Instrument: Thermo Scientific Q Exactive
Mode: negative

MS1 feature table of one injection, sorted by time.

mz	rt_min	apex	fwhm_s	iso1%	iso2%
145.014	10.44	3.5e5	11	-	-
399.097	10.44	2.8e5	11	-	-
279.992	10.44	1.7e5	8	-	-
249.981	10.44	1.4e5	10	-	-
356.029	10.44	1.3e5	13	-	-
115.921	10.44	1.2e5	13	-	-
789.235	10.44	1.2e5	11	41	-
236.002	10.44	1.0e5	11	-	-
278.044	10.44	8.7e4	16	-	-
362.018	10.44	5.7e4	8	-	-
542.215	10.44	4.9e4	7	-	-
443.078	10.44	4.1e4	14	-	-
181.064	10.47	3.9e5	11	14	7
107.050	10.47	2.0e5	16	-	-
276.055	10.47	1.9e5	13	-	-
216.043	10.47	1.6e5	10	-	-
218.040	10.47	6.1e4	11	-	-
133.053	10.47	5.9e4	11	-	-
136.077	10.47	5.6e4	13	-	-
327.064	10.47	4.3e4	6	-	-
243.062	10.47	4.2e4	11	-	-
137.987	10.47	4.0e4	16	-	-
238.025	10.49	4.4e5	18	10	35
586.179	10.49	4.3e5	11	31	6
354.032	10.49	2.1e5	13	-	-
134.061	10.49	1.7e5	14	-	-
74.024	10.49	1.4e5	27	-	-
181.147	10.49	1.3e5	14	-	-
162.056	10.49	9.6e4	11	-	-
218.023	10.49	7.7e4	30	-	-
417.060	10.49	7.4e4	10	-	-
141.071	10.49	6.5e4	8	-	-
602.153	10.49	6.5e4	10	-	-
250.982	10.49	5.0e4	16	-	-
338.056	10.49	4.4e4	10	-	-
200.174	10.49	4.0e4	36	-	-
208.935	10.51	9.4e4	30	-	-
198.954	10.51	8.4e4	80	-	-
644.137	10.51	4.7e4	11	-	-
358.024	10.51	4.6e4	14	-	-
465.125	10.51	3.7e4	17	-	-
88.040	10.54	2.3e5	123	-	-
196.994	10.54	1.4e5	43	-	-
278.001	10.54	1.1e5	21	-	-
441.081	10.54	1.0e5	16	-	-
608.160	10.54	6.6e4	17	-	-
421.079	10.54	5.8e4	18	-	-
468.100	10.54	5.7e4	17	-	-
236.024	10.56	4.1e4	20	-	-
344.073	10.59	8.2e4	27	-	-
427.087	10.61	7.3e4	24	-	-
156.005	10.63	4.1e4	99	-	-
308.013	10.66	1.3e5	25	-	-
420.105	10.66	9.8e4	13	19	-
284.052	10.68	2.3e5	35	13	-
245.043	10.68	2.1e5	9	-	-
96.977	10.68	1.6e5	75	-	-
560.165	10.68	6.2e4	14	-	-
115.004	10.70	7.8e4	11	-	-
348.006	10.70	4.2e4	11	-	-
393.086	10.70	3.8e4	11	-	-
130.039	10.73	1.8e5	14	-	-
159.066	10.73	1.6e5	112	-	-
242.041	10.73	1.1e5	28	-	-
156.999	10.73	7.9e4	96	-	-
324.044	10.73	4.2e4	34	-	-
130.040	10.75	2.1e5	22	-	-
313.120	10.75	1.4e5	17	-	-
183.005	10.75	8.3e4	52	-	-
379.092	10.75	8.1e4	13	-	-
534.152	10.75	7.4e4	23	-	-
140.964	10.75	6.6e4	27	-	-
260.007	10.75	5.5e4	23	-	-
335.102	10.75	4.1e4	13	-	-
101.061	10.77	3.0e5	127	-	-
319.128	10.77	4.9e4	13	-	-
87.045	10.80	2.7e5	30	-	-
129.092	10.80	2.0e5	240	-	-
200.054	10.80	1.9e5	18	-	-
138.988	10.80	5.9e4	10	-	-
173.045	10.80	5.2e4	15	-	-
115.909	10.80	4.3e4	14	-	-
291.066	10.80	3.7e4	13	-	-
135.971	10.82	1.3e5	124	-	-
74.024	10.82	1.2e5	8	-	-
114.937	10.82	6.8e4	20	-	-
89.052	10.82	5.8e4	17	-	-
92.928	10.82	4.5e4	21	-	-
212.060	10.84	4.1e5	15	-	-
255.133	10.84	3.9e5	13	14	-
292.034	10.84	1.7e5	18	20	42
132.868	10.84	1.7e5	18	-	-
233.151	10.84	1.6e5	11	-	-
225.015	10.84	1.4e5	18	-	-
258.921	10.84	8.3e4	30	-	-
127.897	10.84	7.3e4	17	-	-
254.107	10.84	6.4e4	14	-	-
232.979	10.84	6.4e4	51	-	-
134.973	10.84	6.0e4	38	-	-
232.050	10.84	6.0e4	18	-	-
160.935	10.84	5.5e4	10	-	-
174.030	10.84	5.1e4	14	-	-
258.083	10.84	4.8e4	10	-	-
125.900	10.87	2.0e5	22	-	-
130.134	10.87	1.9e5	14	-	-
349.092	10.87	1.6e5	11	-	-
125.899	10.87	1.4e5	21	-	-
289.071	10.87	9.2e4	13	-	-
134.865	10.87	8.4e4	20	-	-
274.061	10.87	8.1e4	14	-	-
351.087	10.87	7.4e4	13	-	-
95.010	10.87	6.9e4	28	-	-
134.866	10.87	6.8e4	18	-	-
214.049	10.87	6.7e4	17	-	-
265.148	10.87	6.4e4	25	-	-
187.061	10.87	6.2e4	11	-	-
121.014	10.87	6.1e4	64	-	-
190.040	10.87	5.9e4	20	-	-
164.035	10.87	5.8e4	21	-	-
147.946	10.87	5.3e4	8	-	-
135.031	10.87	5.1e4	233	-	-
213.015	10.87	4.8e4	20	-	-
232.012	10.87	4.8e4	17	-	-
117.115	10.89	2.5e5	10	-	-
85.029	10.89	1.1e5	124	-	-
122.022	10.89	1.1e5	22	-	-
238.067	10.89	5.6e4	18	-	-
173.957	10.89	5.0e4	33	-	-
180.926	10.89	4.8e4	30	-	-
118.969	10.89	3.9e4	34	-	-
222.016	10.91	7.6e4	27	-	-
166.014	10.91	7.4e4	25	-	-
122.967	10.91	4.7e4	35	-	-
276.932	10.91	4.1e4	31	-	-
164.978	10.91	3.7e4	27	-	-
157.098	10.94	9.4e4	15	-	-
119.947	10.94	9.3e4	58	-	-
114.056	10.94	7.5e4	48	-	-
94.951	10.94	7.0e4	31	-	-
88.998	10.94	6.1e4	25	-	-
225.052	10.94	4.0e4	27	-	-
95.980	10.96	2.8e5	71	-	-
122.993	10.96	3.9e4	41	-	-
106.041	10.98	2.4e5	47	-	-
155.083	10.98	3.9e4	10	-	-
126.905	11.01	4.2e5	88	-	-
211.000	11.01	9.4e4	47	-	-
180.144	11.01	4.9e4	21	-	-
80.012	11.03	4.1e4	38	-	-
101.061	11.05	2.8e5	125	-	-
116.058	11.05	6.6e4	11	-	-
116.036	11.08	1.2e5	24	-	-
143.991	11.08	6.4e4	30	-	-
204.913	11.08	4.5e4	37	-	-
131.035	11.10	3.2e5	16	7	-
154.947	11.10	3.0e5	74	-	-
162.960	11.10	2.4e5	30	-	-
204.971	11.10	1.7e5	31	-	-
182.989	11.10	5.0e4	26	-	-
100.986	11.13	1.0e5	47	-	-
95.010	11.13	7.1e4	7	-	-
141.071	11.13	6.8e4	16	-	-
116.087	11.13	5.6e4	27	-	-
188.939	11.15	1.5e5	31	-	-
246.981	11.15	8.9e4	41	-	-
176.984	11.15	8.8e4	67	-	-
286.974	11.15	4.2e4	26	-	-
96.985	11.15	4.1e4	23	-	-
181.009	11.17	2.9e5	41	-	-
123.989	11.17	8.1e4	24	-	-
270.943	11.17	7.5e4	28	-	-
116.972	11.20	7.8e4	41	-	-
228.932	11.22	1.5e5	23	-	-
144.975	11.22	7.8e4	30	-	-
94.951	11.22	6.3e4	26	-	-
95.010	11.22	5.8e4	9	-	-
130.040	11.24	1.4e5	20	-	-
74.024	11.24	1.1e5	7	-	-
101.981	11.24	4.9e4	47	-	-
294.904	11.24	4.7e4	24	-	-
135.895	11.27	6.7e4	33	-	-
145.051	11.29	1.6e5	20	-	-
95.010	11.29	6.0e4	14	-	-
116.036	11.32	1.5e5	14	-	-
195.906	11.32	8.0e4	13	-	-
141.071	11.32	6.4e4	10	-	-
367.028	11.34	4.6e4	10	-	-
359.125	11.36	3.8e5	20	21	-
73.020	11.36	2.0e5	4	-	-
381.107	11.36	5.1e4	16	-	-
474.138	11.36	4.4e4	11	-	-
115.040	11.39	3.7e5	34	-	-
116.032	11.39	2.6e5	8	-	-
130.040	11.39	1.5e5	39	-	-
247.947	11.39	7.7e4	20	-	-
283.998	11.39	6.2e4	7	-	-
219.010	11.39	6.0e4	6	-	-
242.052	11.39	4.1e4	10	-	-
87.027	11.41	3.2e5	7	-	-
207.058	11.41	2.3e5	36	-	-
475.134	11.41	1.5e5	17	-	-
251.048	11.41	1.0e5	18	-	-
145.003	11.41	7.6e4	14	-	-
128.072	11.41	6.5e4	11	-	-
117.033	11.43	1.7e5	7	-	-
137.987	11.43	4.2e4	42	-	-
225.054	11.43	4.1e4	6	-	-
172.142	11.43	3.9e4	31	-	-
327.088	11.43	3.8e4	29	-	-
104.035	11.46	4.3e5	7	-	-
116.111	11.46	2.6e5	13	-	-
158.034	11.46	1.9e5	31	-	-
130.134	11.46	1.6e5	24	-	-
250.076	11.46	1.4e5	36	-	-
130.041	11.46	9.7e4	13	-	-
141.070	11.46	8.0e4	41	-	-
89.051	11.46	6.6e4	42	-	-
116.969	11.46	5.9e4	20	-	-
141.092	11.46	5.7e4	154	-	-
303.233	11.46	5.3e4	28	-	-
545.209	11.46	4.2e4	17	-	-
469.137	11.46	4.1e4	17	-	-
221.157	11.48	2.2e5	22	-	-
461.149	11.48	8.1e4	10	-	-
343.075	11.48	7.9e4	11	-	-
301.152	11.48	7.7e4	10	-	-
249.069	11.48	7.6e4	35	-	-
269.059	11.48	7.1e4	15	-	-
350.155	11.48	5.1e4	11	-	-
343.066	11.48	4.9e4	26	-	-
94.039	11.50	1.8e5	10	-	-
149.047	11.50	8.0e4	26	-	-
339.200	11.50	6.9e4	17	-	-
225.054	11.50	6.7e4	13	-	-
187.061	11.50	5.3e4	17	-	-
380.147	11.50	4.6e4	6	-	-
358.113	11.50	4.1e4	14	-	-
156.027	11.53	3.7e5	32	-	-
145.030	11.53	3.0e5	42	-	-
311.169	11.53	1.0e5	34	-	-
222.943	11.53	6.9e4	28	-	-
92.024	11.53	5.6e4	15	-	-
407.137	11.53	5.2e4	22	-	-
92.023	11.53	4.6e4	17	-	-
455.142	11.53	4.4e4	17	-	-
222.057	11.53	4.1e4	19	-	-
334.128	11.55	8.4e4	19	-	-
152.056	11.55	6.9e4	24	-	-
287.090	11.55	4.5e4	28	-	-
103.022	11.57	4.2e5	11	-	-
377.139	11.57	3.8e5	25	-	-
94.039	11.57	3.1e5	15	-	-
205.051	11.57	2.3e5	31	-	-
357.110	11.57	2.2e5	19	-	-
365.140	11.57	2.1e5	18	-	-
201.071	11.57	2.1e5	26	-	-
158.939	11.57	2.0e5	29	-	-
116.035	11.57	1.8e5	24	-	-
123.005	11.57	1.6e5	19	-	-
71.014	11.57	1.4e5	34	-	-
166.998	11.57	1.4e5	22	-	-
278.118	11.57	1.4e5	19	-	-
370.936	11.57	1.1e5	19	-	-
365.147	11.57	8.1e4	22	-	-
326.097	11.57	7.6e4	25	-	-
255.090	11.57	5.8e4	17	-	-
390.295	11.57	5.7e4	13	-	-
543.193	11.57	5.6e4	13	-	-
173.046	11.57	4.7e4	31	-	-
182.066	11.57	4.1e4	18	-	-
92.063	11.60	4.0e5	10	-	-
232.077	11.60	3.9e5	21	-	-
316.171	11.60	2.7e5	22	-	-
125.053	11.60	1.9e5	18	-	-
161.046	11.60	1.5e5	24	-	-
151.059	11.60	1.4e5	18	-	-
107.042	11.60	1.2e5	19	-	-
265.148	11.60	8.7e4	31	-	-
392.139	11.60	7.3e4	22	-	-
266.076	11.60	7.0e4	8	-	-
243.973	11.60	6.5e4	17	-	-
89.016	11.60	6.0e4	17	-	-
93.041	11.60	6.0e4	14	-	-
308.129	11.60	5.0e4	14	-	-
118.082	11.62	4.3e5	22	-	-
309.132	11.62	3.6e5	19	-	-
123.092	11.62	2.9e5	21	-	-
167.134	11.62	2.7e5	21	-	-
371.387	11.62	2.5e5	18	-	-
105.072	11.62	2.4e5	22	-	-
186.077	11.62	2.3e5	19	-	-
379.380	11.62	2.3e5	28	-	-
184.152	11.62	1.8e5	18	-	-
149.113	11.62	1.7e5	22	-	-
174.038	11.62	1.6e5	28	-	-
130.041	11.62	1.2e5	15	-	-
135.030	11.62	9.9e4	29	-	-
121.033	11.62	9.6e4	7	-	-
215.033	11.62	8.8e4	22	-	-
148.998	11.62	7.8e4	22	-	-
195.051	11.62	7.7e4	28	-	-
372.161	11.62	7.7e4	11	-	-
158.127	11.62	7.1e4	6	-	-
136.102	11.62	7.1e4	18	-	-
89.070	11.62	6.8e4	18	-	-
247.077	11.62	6.7e4	7	-	-
147.048	11.62	5.6e4	14	-	-
378.382	11.62	5.5e4	28	-	-
307.113	11.62	5.0e4	15	-	-
452.160	11.62	4.6e4	22	-	-
369.153	11.64	3.7e5	17	-	-
135.048	11.64	3.7e5	21	-	-
102.046	11.64	3.6e5	18	-	-
110.045	11.64	3.3e5	17	-	-
243.091	11.64	2.8e5	21	-	-
120.045	11.64	2.5e5	19	-	-
373.126	11.64	2.5e5	25	-	-
113.024	11.64	1.9e5	22	-	-
430.178	11.64	1.5e5	17	-	-
219.010	11.64	1.4e5	24	-	-
563.231	11.64	1.3e5	29	-	-
619.244	11.64	1.2e5	7	-	-
165.059	11.64	1.1e5	13	-	-
376.143	11.64	1.0e5	20	-	-
397.156	11.64	8.3e4	18	-	-
151.061	11.64	7.8e4	38	-	-
250.145	11.64	6.3e4	96	-	-
353.150	11.64	6.1e4	14	-	-
564.234	11.67	4.1e5	29	-	-
239.077	11.67	3.2e5	21	-	-
120.057	11.67	2.8e5	21	-	-
370.931	11.67	2.7e5	15	-	-
104.062	11.67	2.5e5	21	-	-
453.163	11.67	2.4e5	24	-	-
88.040	11.67	2.1e5	22	-	-
220.948	11.67	2.0e5	21	-	-
99.027	11.67	1.7e5	19	-	-
77.015	11.67	1.7e5	19	-	-
76.028	11.67	1.6e5	21	-	-
230.078	11.67	1.1e5	21	-	-
228.082	11.67	1.1e5	21	-	-
138.056	11.67	8.4e4	19	-	-
222.944	11.67	7.6e4	18	-	-
259.077	11.67	7.3e4	21	-	-
116.026	11.67	6.9e4	18	-	-
156.067	11.67	6.8e4	26	-	-
138.067	11.67	6.5e4	13	-	-
125.036	11.67	6.3e4	8	-	-
283.053	11.67	5.9e4	13	-	-
369.930	11.67	5.4e4	13	-	-
261.092	11.67	5.4e4	18	-	-
168.070	11.67	5.3e4	13	-	-
186.080	11.69	4.3e5	22	-	-
229.066	11.69	4.2e5	17	-	-
117.033	11.69	3.4e5	19	-	-
433.160	11.69	1.7e5	15	-	-
118.927	11.69	1.4e5	42	-	-
91.059	11.69	1.3e5	22	-	-
86.051	11.69	1.3e5	18	-	-
325.185	11.69	1.1e5	34	-	-
210.076	11.69	9.4e4	13	-	-
219.046	11.69	8.2e4	17	-	-
243.971	11.69	6.4e4	15	-	-
297.153	11.69	6.4e4	22	-	-
86.024	11.69	5.4e4	10	-	-
393.142	11.71	3.7e5	31	-	-
179.038	11.71	3.6e5	18	-	-
211.073	11.71	3.3e5	22	-	-
378.909	11.71	2.5e5	25	-	-
135.045	11.71	1.8e5	209	-	-
317.118	11.71	1.7e5	26	-	-
89.015	11.71	1.5e5	22	-	-
275.108	11.71	1.5e5	19	-	-
143.035	11.71	9.8e4	22	-	-
218.006	11.71	7.6e4	30	-	-
95.976	11.71	6.8e4	24	-	-
167.997	11.71	6.7e4	22	-	-
316.121	11.71	5.8e4	8	-	-
377.913	11.71	5.7e4	28	-	-
114.992	11.71	4.7e4	57	-	-
564.226	11.74	4.1e5	28	-	-
118.001	11.74	3.5e5	10	-	-
118.083	11.74	3.2e5	18	-	-
101.024	11.74	3.0e5	25	-	-
153.059	11.74	2.6e5	21	-	-
123.092	11.74	2.0e5	18	-	-
379.384	11.74	2.0e5	8	-	-
167.135	11.74	1.9e5	17	-	-
105.073	11.74	1.8e5	18	-	-
380.153	11.74	1.6e5	25	-	-
183.061	11.74	9.3e4	37	-	-
331.114	11.74	9.0e4	13	-	-
413.116	11.74	7.0e4	14	-	-
140.964	11.74	6.8e4	24	-	-
377.916	11.74	6.3e4	13	-	-
378.386	11.74	5.5e4	18	-	-
269.086	11.74	5.4e4	11	-	-
136.103	11.74	5.1e4	14	-	-
372.129	11.74	4.9e4	22	-	-
159.939	11.74	4.4e4	7	-	-
